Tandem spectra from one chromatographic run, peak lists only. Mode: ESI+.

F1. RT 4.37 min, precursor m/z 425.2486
|Product m/z|I|
|---|---|
|161.096|17|
|175.100|19|
|179.070|22|
|200.139|20|
|207.077|23|
|211.080|23|
|234.270|23|
|249.186|22|
|263.053|56|
|275.129|16|
|287.114|15|
|299.215|21|
|317.143|27|
|321.243|25|
|324.182|27|
|336.214|23|
|337.207|23|
|344.294|15|
|345.114|19|
|365.182|32|
|398.170|35|
|417.962|23|
|420.345|29|
|421.968|17|
|423.141|16|
|423.200|23|
|423.251|28|
|425.251|100|

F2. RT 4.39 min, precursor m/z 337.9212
|Product m/z|I|
|---|---|
|108.050|42|
|125.096|30|
|158.929|19|
|168.077|25|
|194.115|18|
|215.133|36|
|247.752|13|
|266.921|19|
|269.173|28|
|278.108|30|
|279.900|30|
|281.135|34|
|282.727|22|
|283.169|10|
|297.115|22|
|311.154|36|
|318.950|31|
|322.161|23|
|328.215|32|
|330.965|23|
|332.357|7|
|334.941|26|
|335.036|26|
|335.173|28|
|335.218|28|
|336.207|21|
|337.920|100|

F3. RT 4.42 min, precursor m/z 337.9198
|Product m/z|I|
|---|---|
|148.073|47|
|149.954|39|
|164.926|25|
|193.990|41|
|218.076|42|
|224.137|48|
|224.877|35|
|229.047|41|
|236.135|36|
|251.147|26|
|259.024|35|
|265.155|26|
|267.062|41|
|278.147|30|
|287.155|59|
|293.305|55|
|296.127|34|
|299.149|34|
|303.131|33|
|305.179|28|
|317.179|32|
|335.240|100|
|337.922|86|

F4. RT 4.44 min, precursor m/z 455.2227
|Product m/z|I|
|---|---|
|136.119|4|
|138.893|4|
|184.001|4|
|210.135|4|
|223.259|4|
|224.075|3|
|251.927|4|
|258.963|3|
|265.129|3|
|280.296|5|
|319.226|5|
|337.228|4|
|337.248|4|
|347.255|4|
|348.223|4|
|357.800|4|
|365.072|4|
|389.253|5|
|392.220|4|
|396.219|4|
|405.792|4|
|415.869|5|
|425.215|4|
|427.689|5|
|439.233|4|
|452.305|4|
|453.381|6|
|455.226|100|

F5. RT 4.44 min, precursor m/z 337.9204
|Product m/z|I|
|---|---|
|157.092|23|
|177.022|25|
|181.078|7|
|196.158|36|
|218.265|18|
|243.209|22|
|245.100|32|
|247.107|30|
|257.971|23|
|277.176|18|
|278.194|27|
|281.884|23|
|303.204|28|
|320.256|29|
|321.161|11|
|335.149|15|
|335.195|34|
|337.921|100|

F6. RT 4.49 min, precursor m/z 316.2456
|Product m/z|I|
|---|---|
|79.016|10|
|109.099|9|
|115.056|13|
|121.063|11|
|132.083|9|
|149.051|9|
|171.034|9|
|171.138|13|
|176.160|12|
|193.940|8|
|194.126|10|
|201.952|9|
|202.962|12|
|209.046|9|
|211.245|11|
|217.099|9|
|221.224|9|
|227.061|8|
|228.936|10|
|254.156|11|
|257.169|8|
|261.115|11|
|269.967|13|
|273.096|11|
|283.182|9|
|299.201|8|
|300.086|10|
|316.247|100|

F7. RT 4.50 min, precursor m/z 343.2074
|Product m/z|I|
|---|---|
|167.100|23|
|203.027|41|
|207.793|3|
|214.083|29|
|232.024|24|
|247.242|27|
|261.100|21|
|283.112|28|
|289.179|26|
|291.113|30|
|295.190|32|
|296.114|19|
|299.191|19|
|300.908|25|
|325.183|6|
|325.229|27|
|327.120|28|
|327.156|25|
|341.189|72|
|341.258|36|
|343.211|100|

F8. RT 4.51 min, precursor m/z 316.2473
|Product m/z|I|
|---|---|
|127.007|6|
|140.078|4|
|144.106|9|
|151.030|11|
|169.976|4|
|172.084|5|
|189.936|6|
|192.772|8|
|205.088|5|
|218.276|4|
|218.950|10|
|247.126|9|
|256.095|7|
|257.170|14|
|267.292|6|
|268.106|2|
|272.165|7|
|274.100|6|
|285.259|6|
|298.198|7|
|301.190|6|
|310.259|6|
|314.184|6|
|314.247|6|
|314.272|7|
|316.248|100|

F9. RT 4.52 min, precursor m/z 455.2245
|Product m/z|I|
|---|---|
|84.087|5|
|134.092|10|
|147.121|11|
|156.071|10|
|163.042|8|
|210.132|2|
|248.172|12|
|252.142|6|
|281.901|6|
|319.213|7|
|321.993|6|
|352.384|10|
|366.099|8|
|399.021|4|
|403.170|5|
|409.110|10|
|409.252|4|
|421.403|3|
|424.710|3|
|425.219|7|
|430.468|11|
|439.271|7|
|441.158|3|
|441.246|6|
|452.280|5|
|453.191|8|
|453.231|8|
|455.229|100|

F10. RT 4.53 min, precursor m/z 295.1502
|Product m/z|I|
|---|---|
|105.075|34|
|123.050|26|
|134.104|20|
|139.013|22|
|147.121|23|
|149.063|33|
|167.105|30|
|169.976|30|
|177.051|15|
|201.128|26|
|205.194|23|
|239.126|15|
|246.085|32|
|247.295|22|
|248.006|32|
|253.053|29|
|257.258|29|
|257.885|9|
|271.099|27|
|273.145|26|
|277.219|16|
|278.254|26|
|279.224|28|
|283.340|34|
|292.930|20|
|293.177|52|
|295.153|100|

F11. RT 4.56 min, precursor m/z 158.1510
|Product m/z|I|
|---|---|
|102.089|15|
|110.066|15|
|116.884|19|
|118.971|15|
|122.158|2|
|140.951|15|
|141.960|19|
|152.072|9|
|158.154|100|

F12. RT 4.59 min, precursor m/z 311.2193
|Product m/z|I|
|---|---|
|95.048|88|
|131.085|92|
|157.125|69|
|164.144|84|
|194.120|94|
|195.134|100|
|223.137|67|
|239.791|98|
|240.205|59|
|250.167|69|
|253.141|90|
|257.157|61|
|269.284|51|
|271.162|82|
|276.150|45|
|289.260|74|
|293.203|53|
|301.149|86|
|309.126|74|
|309.197|74|
|309.684|65|

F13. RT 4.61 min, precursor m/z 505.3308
|Product m/z|I|
|---|---|
|151.067|5|
|163.073|7|
|190.082|9|
|216.926|5|
|225.089|7|
|243.805|6|
|250.183|7|
|265.136|9|
|271.149|12|
|275.218|5|
|277.136|6|
|281.130|8|
|282.132|7|
|284.208|5|
|293.108|7|
|300.983|9|
|327.383|5|
|335.233|10|
|349.417|5|
|407.213|9|
|430.295|9|
|433.969|5|
|439.146|6|
|474.224|6|
|487.346|4|
|503.216|7|
|503.279|5|
|505.334|100|

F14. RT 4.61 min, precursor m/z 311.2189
|Product m/z|I|
|---|---|
|113.062|60|
|127.007|47|
|135.002|96|
|216.782|11|
|218.077|56|
|239.139|27|
|254.175|73|
|258.237|58|
|265.123|71|
|281.183|27|
|283.162|89|
|291.182|38|
|293.026|58|
|293.212|100|
|309.133|100|
|309.178|91|
|309.199|100|

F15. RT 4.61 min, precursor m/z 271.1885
|Product m/z|I|
|---|---|
|119.082|66|
|151.111|33|
|158.961|24|
|191.005|23|
|197.135|13|
|206.899|4|
|206.951|49|
|209.117|34|
|211.980|31|
|225.181|32|
|227.133|59|
|229.210|44|
|232.925|33|
|242.983|34|
|247.220|32|
|251.141|25|
|251.201|26|
|255.163|22|
|256.171|13|
|268.191|22|
|269.124|17|
|271.185|100|

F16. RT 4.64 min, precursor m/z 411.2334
|Product m/z|I|
|---|---|
|121.104|35|
|134.999|56|
|150.840|49|
|236.095|30|
|257.233|34|
|281.180|40|
|289.165|32|
|292.910|33|
|302.858|54|
|308.813|31|
|313.211|29|
|342.926|18|
|346.836|11|
|356.232|36|
|366.995|55|
|377.145|64|
|385.177|49|
|390.413|24|
|402.707|52|
|409.213|36|
|409.336|12|
|411.234|100|

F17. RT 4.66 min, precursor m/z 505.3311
|Product m/z|I|
|---|---|
|110.075|24|
|128.059|15|
|130.087|20|
|177.086|27|
|179.070|16|
|205.967|17|
|207.094|18|
|227.163|19|
|233.096|20|
|239.111|24|
|295.105|19|
|298.898|18|
|317.817|17|
|336.229|21|
|362.271|15|
|421.211|18|
|435.114|16|
|435.263|17|
|439.138|17|
|463.301|23|
|471.381|16|
|472.830|15|
|487.272|16|
|489.299|16|
|502.151|21|
|503.308|23|
|503.658|26|
|505.332|100|

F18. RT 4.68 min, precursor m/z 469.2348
|Product m/z|I|
|---|---|
|110.033|19|
|124.117|18|
|135.078|18|
|151.072|15|
|171.096|19|
|198.959|16|
|217.052|16|
|225.110|15|
|245.128|24|
|251.135|19|
|267.178|13|
|269.140|15|
|269.219|8|
|275.165|17|
|335.211|14|
|348.094|14|
|348.272|20|
|355.109|11|
|410.436|25|
|413.089|22|
|413.276|17|
|421.738|17|
|440.135|20|
|451.236|19|
|467.173|11|
|467.222|48|
|467.273|15|
|469.240|100|

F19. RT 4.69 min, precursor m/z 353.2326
|Product m/z|I|
|---|---|
|190.997|20|
|213.850|24|
|226.965|42|
|269.143|12|
|292.236|31|
|293.179|24|
|295.163|28|
|305.252|25|
|312.264|25|
|313.105|24|
|315.201|27|
|316.028|9|
|331.305|22|
|337.211|38|
|351.218|100|
|353.231|87|

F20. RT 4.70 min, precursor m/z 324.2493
|Product m/z|I|
|---|---|
|93.986|9|
|121.062|7|
|193.118|6|
|212.203|4|
|224.981|6|
|279.114|8|
|285.269|6|
|303.156|8|
|304.279|6|
|304.689|4|
|321.761|6|
|324.250|100|

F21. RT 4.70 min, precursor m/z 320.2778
|Product m/z|I|
|---|---|
|127.011|22|
|137.131|17|
|148.182|32|
|163.146|32|
|174.965|24|
|211.208|9|
|222.122|17|
|223.200|21|
|224.236|18|
|237.209|5|
|257.144|22|
|266.239|19|
|273.148|26|
|277.212|21|
|277.852|27|
|279.111|24|
|281.153|26|
|284.257|25|
|302.267|58|
|303.274|29|
|303.670|11|
|304.092|10|
|304.213|9|
|320.278|100|

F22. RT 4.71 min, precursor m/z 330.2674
|Product m/z|I|
|---|---|
|109.033|56|
|192.996|44|
|204.903|62|
|221.141|48|
|223.206|70|
|263.126|100|
|265.227|80|
|269.143|64|
|271.178|78|
|271.201|68|
|276.173|80|
|284.117|80|
|287.891|62|
|289.121|56|
|292.120|66|
|303.142|82|
|303.187|74|
|311.196|42|
|314.265|80|
|328.276|54|

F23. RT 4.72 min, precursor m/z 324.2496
|Product m/z|I|
|---|---|
|117.146|5|
|167.082|11|
|175.110|8|
|190.944|8|
|237.734|8|
|249.120|12|
|249.884|4|
|263.156|7|
|269.892|5|
|273.767|9|
|283.166|8|
|285.276|32|
|285.794|11|
|285.895|4|
|293.183|9|
|295.043|10|
|299.876|4|
|304.179|10|
|322.050|9|
|322.229|22|
|322.261|8|
|324.250|100|

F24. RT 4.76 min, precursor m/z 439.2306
|Product m/z|I|
|---|---|
|95.081|28|
|153.100|22|
|178.969|19|
|194.129|28|
|226.950|14|
|229.150|27|
|232.064|25|
|297.101|15|
|313.225|26|
|355.039|31|
|364.236|17|
|365.122|34|
|369.069|21|
|378.240|32|
|385.169|29|
|390.142|17|
|417.210|26|
|421.207|24|
|423.342|28|
|436.277|17|
|437.142|33|
|437.195|25|
|437.238|18|
|437.284|43|
|439.235|100|

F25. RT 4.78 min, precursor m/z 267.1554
|Product m/z|I|
|---|---|
|127.980|19|
|141.140|100|
|142.100|24|
|157.100|65|
|163.073|41|
|164.188|85|
|192.104|50|
|209.084|30|
|209.187|89|
|211.207|76|
|229.202|74|
|249.174|65|
|251.211|44|

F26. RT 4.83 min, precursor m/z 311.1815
|Product m/z|I|
|---|---|
|97.065|8|
|109.095|6|
|113.151|5|
|125.096|6|
|131.079|13|
|143.990|9|
|147.853|8|
|179.171|10|
|199.057|11|
|210.164|7|
|221.153|9|
|245.078|9|
|253.119|11|
|257.974|8|
|263.169|7|
|267.165|12|
|269.206|11|
|269.245|8|
|277.181|9|
|277.208|11|
|278.254|8|
|282.767|8|
|292.209|7|
|293.210|8|
|295.125|6|
|295.221|6|
|297.142|5|
|311.183|100|

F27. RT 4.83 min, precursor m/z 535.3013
|Product m/z|I|
|---|---|
|107.022|67|
|189.046|57|
|250.177|54|
|299.201|35|
|303.180|59|
|311.182|33|
|362.779|59|
|369.126|96|
|370.036|44|
|373.179|74|
|389.262|85|
|417.213|87|
|421.293|74|
|427.113|63|
|461.255|82|
|469.150|28|
|477.272|54|
|477.345|70|
|502.319|46|
|503.216|100|
|503.957|94|
|510.236|57|
|515.328|48|
|516.391|59|
|533.271|96|
|533.291|78|

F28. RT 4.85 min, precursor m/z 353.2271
|Product m/z|I|
|---|---|
|105.083|4|
|117.073|30|
|119.100|26|
|125.079|3|
|156.076|18|
|167.105|23|
|178.995|15|
|215.051|24|
|221.795|3|
|251.147|32|
|263.008|13|
|267.152|16|
|270.042|21|
|283.956|22|
|293.043|11|
|303.111|21|
|308.191|16|
|315.109|18|
|335.222|13|
|351.145|21|
|351.220|14|
|353.228|100|

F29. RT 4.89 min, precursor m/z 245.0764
|Product m/z|I|
|---|---|
|133.965|16|
|148.052|6|
|149.138|11|
|171.135|11|
|189.169|12|
|193.029|12|
|205.000|11|
|227.953|6|
|231.167|12|
|243.073|10|
|243.097|4|
|243.181|6|
|243.246|15|
|245.075|100|

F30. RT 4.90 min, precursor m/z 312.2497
|Product m/z|I|
|---|---|
|95.081|39|
|123.079|49|
|149.100|22|
|149.134|47|
|158.969|38|
|171.078|36|
|177.022|38|
|199.020|34|
|209.126|25|
|215.086|37|
|221.151|37|
|227.959|27|
|238.822|26|
|241.196|15|
|245.075|35|
|246.120|42|
|251.201|35|
|256.095|41|
|262.111|49|
|265.162|25|
|269.101|37|
|271.260|37|
|275.125|22|
|276.057|55|
|279.194|47|
|286.279|35|
|310.122|25|
|310.265|100|

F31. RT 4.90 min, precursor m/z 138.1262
|Product m/z|I|
|---|---|
|110.093|23|
|121.100|26|
|136.114|33|
|138.130|100|

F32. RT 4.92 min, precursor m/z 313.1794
|Product m/z|I|
|---|---|
|91.051|21|
|101.951|32|
|120.079|17|
|122.030|16|
|131.973|28|
|142.092|27|
|149.061|23|
|150.095|20|
|166.003|20|
|200.238|19|
|211.080|19|
|211.207|19|
|213.120|22|
|227.145|25|
|235.182|16|
|250.246|22|
|253.148|22|
|271.099|16|
|275.254|18|
|279.194|26|
|280.263|59|
|294.240|18|
|296.871|16|
|310.280|19|
|311.188|20|
|311.250|25|
|311.277|44|
|313.180|100|

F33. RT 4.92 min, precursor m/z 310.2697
|Product m/z|I|
|---|---|
|172.860|34|
|200.232|28|
|215.071|23|
|228.196|24|
|245.087|19|
|253.110|23|
|290.181|12|
|308.130|28|
|308.163|21|
|308.267|15|
|310.272|100|

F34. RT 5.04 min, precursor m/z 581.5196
|Product m/z|I|
|---|---|
|133.101|15|
|163.867|17|
|181.993|22|
|189.057|28|
|189.095|21|
|213.042|22|
|219.041|15|
|250.251|21|
|251.182|20|
|259.168|19|
|285.131|25|
|294.243|100|
|294.349|16|
|295.245|20|
|296.244|19|
|310.266|19|
|320.894|22|
|333.250|19|
|345.185|15|
|375.192|17|
|406.955|21|
|461.298|18|
|488.837|18|
|500.142|16|
|549.207|21|
|559.963|17|
|574.305|22|
|578.371|18|

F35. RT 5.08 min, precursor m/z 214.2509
|Product m/z|I|
|---|---|
|85.998|17|
|160.004|12|
|167.147|24|
|171.099|16|
|192.968|21|
|212.087|5|
|212.203|16|
|214.254|100|

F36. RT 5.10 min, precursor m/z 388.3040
|Product m/z|I|
|---|---|
|141.817|12|
|144.102|17|
|149.019|14|
|165.046|21|
|171.096|22|
|194.123|13|
|202.993|15|
|207.100|19|
|239.095|16|
|263.088|17|
|277.141|19|
|279.154|13|
|279.208|14|
|284.238|15|
|293.125|13|
|325.068|18|
|327.905|24|
|329.139|23|
|329.320|20|
|348.079|11|
|350.985|19|
|362.283|14|
|369.152|16|
|371.216|14|
|373.240|10|
|385.845|15|
|386.060|16|
|388.309|100|

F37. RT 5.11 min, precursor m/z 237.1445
|Product m/z|I|
|---|---|
|123.072|23|
|126.987|10|
|132.951|21|
|137.138|18|
|190.024|18|
|194.945|10|
|201.889|20|
|207.054|20|
|215.036|16|
|216.039|18|
|235.096|11|
|235.206|20|
|237.144|100|

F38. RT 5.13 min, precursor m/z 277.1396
|Product m/z|I|
|---|---|
|201.001|8|
|204.143|9|
|235.130|6|
|277.141|100|

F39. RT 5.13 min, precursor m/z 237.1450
|Product m/z|I|
|---|---|
|164.987|7|
|216.097|18|
|221.985|19|
|235.130|9|
|237.144|100|

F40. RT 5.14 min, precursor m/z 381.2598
|Product m/z|I|
|---|---|
|110.068|41|
|149.090|85|
|156.071|70|
|157.075|68|
|193.126|81|
|220.091|68|
|245.143|100|
|264.834|57|
|267.191|26|
|304.314|9|
|311.129|64|
|324.229|66|
|338.923|85|
|339.206|45|
|342.041|38|
|365.209|58|
|379.195|74|
|379.258|51|

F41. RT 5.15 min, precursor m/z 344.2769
|Product m/z|I|
|---|---|
|94.936|4|
|109.106|5|
|123.077|5|
|183.165|4|
|184.077|5|
|189.216|5|
|189.892|5|
|190.054|5|
|193.818|6|
|205.913|5|
|216.042|7|
|233.914|6|
|240.231|15|
|241.143|5|
|241.223|4|
|249.142|5|
|274.924|4|
|279.144|6|
|283.876|4|
|285.204|8|
|286.209|9|
|295.956|5|
|301.149|4|
|324.135|3|
|325.233|4|
|327.210|3|
|342.266|5|
|344.279|100|

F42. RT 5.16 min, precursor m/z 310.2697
|Product m/z|I|
|---|---|
|129.072|52|
|182.893|26|
|200.162|44|
|200.784|29|
|230.207|87|
|237.111|32|
|250.189|45|
|265.256|60|
|271.099|25|
|273.188|46|
|278.177|27|
|289.145|67|
|291.301|25|
|294.110|39|
|294.288|51|
|296.141|55|
|308.126|33|
|310.271|100|

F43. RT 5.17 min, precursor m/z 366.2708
|Product m/z|I|
|---|---|
|110.070|56|
|111.071|15|
|136.077|13|
|156.081|13|
|157.077|17|
|164.926|18|
|244.150|21|
|251.135|16|
|253.110|17|
|257.112|15|
|273.178|12|
|281.180|14|
|293.950|15|
|297.183|20|
|308.130|15|
|309.149|12|
|319.266|14|
|337.737|24|
|342.049|17|
|348.239|17|
|348.275|13|
|349.248|14|
|351.328|9|
|355.278|12|
|364.232|13|
|366.274|100|

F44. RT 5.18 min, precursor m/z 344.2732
|Product m/z|I|
|---|---|
|93.108|75|
|127.072|77|
|149.131|45|
|152.059|88|
|207.174|82|
|209.055|71|
|233.144|54|
|240.237|75|
|242.799|93|
|246.054|48|
|272.258|71|
|285.204|64|
|298.984|57|
|301.180|59|
|306.275|77|
|314.981|100|
|325.143|89|
|325.660|75|
|326.206|27|
|328.212|54|
|341.960|21|
|342.273|59|

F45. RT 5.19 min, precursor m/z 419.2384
|Product m/z|I|
|---|---|
|149.022|21|
|200.159|27|
|202.160|21|
|208.135|19|
|215.883|20|
|223.158|6|
|263.140|3|
|281.911|14|
|295.727|5|
|332.288|20|
|336.867|13|
|343.198|16|
|352.275|22|
|354.937|5|
|358.380|3|
|365.277|16|
|401.294|12|
|403.238|20|
|416.222|15|
|417.128|17|
|417.209|12|
|417.270|11|
|417.388|14|
|419.233|100|

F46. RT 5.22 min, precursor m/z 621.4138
|Product m/z|I|
|---|---|
|90.977|21|
|103.091|18|
|129.908|11|
|151.123|17|
|237.157|14|
|283.099|15|
|313.204|12|
|318.179|15|
|338.272|16|
|360.398|12|
|371.235|14|
|437.133|11|
|441.263|11|
|497.051|13|
|513.347|15|
|513.686|12|
|521.210|18|
|528.633|19|
|538.795|13|
|562.084|12|
|568.245|12|
|587.260|16|
|593.266|13|
|601.325|14|
|602.380|12|
|619.364|11|
|619.420|20|
|621.415|100|

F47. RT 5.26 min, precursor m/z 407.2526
|Product m/z|I|
|---|---|
|201.021|46|
|237.881|51|
|240.174|46|
|270.978|34|
|292.907|38|
|297.125|46|
|313.267|35|
|327.145|40|
|332.208|29|
|333.047|5|
|337.226|41|
|355.230|46|
|367.201|28|
|370.151|28|
|389.250|34|
|391.676|57|
|393.202|30|
|404.214|41|
|405.223|39|
|405.257|34|
|405.311|46|
|407.249|100|

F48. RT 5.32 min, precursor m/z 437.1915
|Product m/z|I|
|---|---|
|143.083|35|
|150.098|35|
|152.180|23|
|153.087|37|
|186.801|17|
|276.123|59|
|285.004|60|
|288.127|54|
|291.159|52|
|293.142|38|
|361.200|49|
|394.107|63|
|407.217|60|
|408.889|45|
|431.526|13|
|434.230|51|
|434.288|43|
|434.379|43|
|435.243|43|
|435.276|30|
|437.198|100|

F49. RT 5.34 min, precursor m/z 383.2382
|Product m/z|I|
|---|---|
|113.857|5|
|140.913|18|
|148.859|15|
|182.923|4|
|188.043|15|
|189.093|7|
|211.126|15|
|237.937|18|
|246.045|19|
|248.150|16|
|276.848|16|
|297.108|12|
|318.229|11|
|337.171|22|
|367.258|13|
|380.178|11|
|380.284|43|
|381.263|65|
|383.241|100|

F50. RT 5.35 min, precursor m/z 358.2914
|Product m/z|I|
|---|---|
|129.045|14|
|136.056|13|
|147.080|20|
|164.142|20|
|196.005|17|
|197.182|15|
|200.968|9|
|226.959|15|
|248.163|15|
|253.053|23|
|258.960|20|
|263.880|13|
|268.259|19|
|280.120|23|
|295.142|19|
|295.197|21|
|297.180|19|
|299.125|21|
|299.215|15|
|303.121|18|
|305.096|16|
|317.161|13|
|318.169|24|
|329.193|19|
|341.284|24|
|348.294|16|
|356.274|19|
|358.295|100|

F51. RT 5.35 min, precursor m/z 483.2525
|Product m/z|I|
|---|---|
|198.020|3|
|211.019|27|
|213.786|28|
|218.921|17|
|222.882|22|
|249.155|20|
|268.129|26|
|276.948|13|
|312.841|10|
|333.210|30|
|341.236|23|
|370.898|6|
|382.973|12|
|397.298|20|
|407.277|14|
|429.214|31|
|433.409|5|
|441.292|25|
|443.218|12|
|452.712|24|
|469.309|24|
|481.241|23|
|481.333|19|
|483.252|100|

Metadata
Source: Homo sapiens
Mass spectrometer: maXis
Preparation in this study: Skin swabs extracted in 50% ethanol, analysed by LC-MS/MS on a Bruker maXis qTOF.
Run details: material: facial skin swab; time: day 1
Dataset: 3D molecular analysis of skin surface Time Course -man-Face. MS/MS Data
